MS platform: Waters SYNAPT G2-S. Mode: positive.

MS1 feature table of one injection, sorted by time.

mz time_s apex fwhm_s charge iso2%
203.0532 46 2.1e5 12 1 -
144.1024 46 2.8e4 12 1 -
118.0869 46 2.0e4 20 - -
158.1180 51 3.1e4 17 - -
135.0034 54 3.8e3 12 - -
210.0514 59 3.3e3 20 - -
184.9801 59 3.1e3 12 - -
305.1573 62 1.4e5 12 1 -
188.0712 62 1.2e5 12 1 -
146.0606 62 5.1e4 12 - -
120.0813 62 3.0e4 17 1 -
261.1310 62 2.6e4 20 - -
144.0813 62 1.8e4 12 - -
118.0655 62 1.6e4 17 - -
232.1548 62 1.5e4 17 - -
249.0617 62 1.1e4 17 - -
217.1049 62 8.4e3 12 - -
250.0942 62 8.0e3 17 - -
246.1703 62 5.7e3 17 - -
227.0794 62 5.4e3 17 - -
231.1204 62 5.1e3 20 - -
233.9822 62 4.3e3 17 - -
215.9720 62 3.6e3 17 1 -
201.0740 62 3.4e3 17 - -
103.0547 62 3.4e3 17 - -
166.0861 62 3.2e3 17 - -
157.0842 62 3.1e3 17 - -
160.0763 62 2.7e3 20 - -
349.1836 66 2.2e5 15 1 -
133.0863 66 3.3e3 17 - -
131.9302 66 2.9e3 20 - -
114.9846 74 5.6e3 32 1 -
191.9415 79 6.0e3 59 - -
209.9645 82 3.3e3 53 - -
141.9591 87 8.0e3 64 - -
287.9416 87 3.0e3 40 1 -
393.2091 90 3.2e4 20 1 3
371.2274 90 2.9e3 23 - -
155.0032 102 4.4e3 64 - -
113.9640 110 1.2e4 315 - -
120.0811 115 1.7e4 15 1 -
173.0792 115 4.1e3 15 - -
437.2351 118 6.5e4 12 1 -
217.1052 122 6.3e3 15 - -
188.0709 127 4.2e4 12 1 -
146.0604 127 2.0e4 12 - -
393.2092 127 1.9e4 16 1 -
144.0811 127 7.5e3 12 - -
118.0657 127 6.2e3 12 - -
261.1309 127 6.2e3 16 - -
305.1572 130 5.9e4 20 - -
195.0366 130 5.5e3 16 - -
225.1103 130 3.7e3 25 - -
197.1289 130 3.2e3 16 - -
349.1835 135 1.1e5 16 - -
481.2610 135 1.7e4 16 - -
327.2013 135 6.6e3 25 - -
215.1258 135 3.9e3 16 - -
318.1653 135 2.6e3 36 - -
437.2349 146 4.1e4 16 1 -
481.2609 155 4.4e4 16 1 -
209.0789 155 9.3e3 20 1 -
459.2790 155 4.0e3 12 - -
525.2870 166 2.3e4 13 - -
239.0891 178 3.3e3 15 - -
260.1856 183 2.8e3 15 - -
151.9227 227 2.7e3 257 - -
195.9125 242 8.4e3 252 - -
185.1156 242 4.8e3 16 - -
179.0645 258 1.3e5 16 1 -
136.0222 258 3.1e3 16 - -
211.0947 267 6.0e3 12 - -
198.0342 267 5.6e3 28 - -
283.0508 267 5.2e3 15 1 -
227.0595 267 4.5e3 20 1 -
320.0014 267 3.9e3 15 1 -
233.0762 267 3.5e3 16 - -
139.0069 267 3.2e3 12 - -
255.1209 275 1.0e4 28 1 -
167.9175 275 2.7e3 244 - -
190.9336 283 7.6e3 252 - -
268.9106 303 7.0e3 283 - -
152.0167 314 1.7e4 24 - -
233.1155 314 3.5e3 20 1 -
137.9879 318 8.4e3 280 - -
218.9286 318 2.8e3 261 - -
245.8948 322 3.3e3 280 - -
233.0791 322 3.2e3 16 - -
208.9440 326 3.3e3 244 - -
755.3684 339 3.8e3 12 - -
233.0786 342 2.7e3 12 - -
715.0361 359 3.3e3 12 - -
847.7408 374 7.0e3 17 - -
847.6043 374 6.8e3 12 - -
847.5557 374 6.6e3 12 1 -
848.4165 374 6.4e3 12 - -
813.0515 374 5.5e3 24 - -
813.0927 374 5.3e3 12 - -
813.6205 374 5.2e3 12 - -
848.8265 374 4.4e3 12 - -
847.8300 374 4.3e3 25 - -
813.5773 374 4.1e3 12 - -
849.0044 374 3.4e3 21 - -
847.4257 374 3.4e3 21 - -
269.1362 379 1.1e5 17 - -
229.1437 379 3.4e4 21 - -
849.7827 379 6.8e3 13 - -
849.8273 379 5.0e3 20 - -
848.4699 379 4.1e3 25 - -
813.7465 379 3.3e3 21 - -
813.4466 379 3.2e3 25 - -
848.9592 379 3.1e3 29 - -
828.5521 391 4.0e3 29 1 -
478.3278 396 3.6e3 120 1 -
810.5838 396 2.9e3 37 - -
291.1568 408 2.8e3 13 - -
441.2549 408 2.7e3 16 - -
404.2377 416 6.7e3 17 - -
426.2506 416 6.2e3 17 - -
382.2245 416 4.7e3 17 - -
448.2633 416 4.1e3 24 2 -
213.1465 420 1.5e4 12 - -
470.2765 420 5.3e3 13 - -
492.2880 420 4.1e3 25 - -
514.3023 420 3.0e3 13 - -
257.1744 428 1.8e4 20 - -
433.2577 428 9.3e3 17 - -
455.2705 428 9.1e3 17 - -
477.2832 428 8.9e3 17 2 -
411.2445 428 7.5e3 17 - -
499.2965 428 7.4e3 17 2 -
521.3098 428 5.9e3 20 - -
543.3228 428 4.7e3 17 - -
565.3327 428 3.2e3 29 2 -
261.1098 432 2.1e4 16 1 -
167.9939 437 5.8e3 17 - -
506.3052 440 1.1e4 17 1 -
528.3178 440 1.1e4 13 - -
440.2656 440 9.2e3 12 - -
418.2529 440 8.5e3 12 2 -
550.3305 440 8.0e3 17 - -
572.3440 440 6.3e3 25 - -
594.3566 440 6.0e3 13 1 -
769.4883 440 3.7e3 29 - -
638.3825 440 3.0e3 20 2 -
288.2898 449 6.7e5 12 1 -
244.2637 449 1.2e5 17 1 -
557.3389 449 1.3e4 12 2 -
535.3244 449 1.2e4 16 2 -
579.3521 449 1.1e4 12 2 -
513.3117 449 1.0e4 12 2 -
623.3771 449 7.9e3 25 2 -
601.8658 449 4.7e3 12 - -
667.4046 449 3.7e3 17 - -
645.8926 449 3.7e3 21 - -
115.9643 449 2.8e3 121 - -
469.2861 453 8.2e3 12 - -
261.0127 453 7.1e3 20 - -
268.2634 453 5.5e3 12 - -
229.1425 453 3.2e3 16 - -
501.2959 453 2.8e3 25 - -
515.9710 453 2.8e3 25 - -
302.2689 457 1.4e4 17 - -
167.9936 457 9.7e3 17 - -
271.1882 457 7.7e3 17 - -
270.2790 457 7.6e3 17 - -
608.8737 457 7.3e3 12 2 -
674.4121 457 7.0e3 12 - -
652.8991 457 5.6e3 12 - -
471.9456 457 4.4e3 16 3 -
457.2706 457 3.6e3 24 3 -
564.3455 461 1.3e4 12 - -
550.3243 461 5.2e3 45 - -
703.4314 466 5.7e3 13 - -
681.4432 466 4.2e3 13 - -
513.3119 469 8.0e3 21 - -
557.3374 469 6.4e3 17 - -
469.2863 474 1.0e4 17 2 -
491.2980 474 9.8e3 41 3 -
491.8007 474 4.4e3 33 - -
316.3211 478 2.3e5 17 - -
586.3591 478 1.8e4 21 2 -
608.3708 478 1.4e4 24 2 -
425.2606 478 1.0e4 26 - -
630.3848 478 8.9e3 21 2 -
652.3971 478 8.6e3 33 1 -
784.5071 478 3.0e3 26 - -
535.6536 478 2.8e3 26 - -
498.3066 483 3.7e4 21 2 -
520.3197 483 3.0e4 16 2 -
542.3332 483 2.4e4 21 2 -
564.3456 483 2.0e4 16 2 -
739.4757 483 1.3e4 12 - -
681.9214 483 1.1e4 16 - -
703.4314 483 9.7e3 12 - -
476.6171 483 8.2e3 29 - -
461.9420 483 8.0e3 29 3 -
447.2676 483 7.8e3 24 3 -
725.4458 483 6.7e3 16 - -
667.3990 483 6.1e3 21 - -
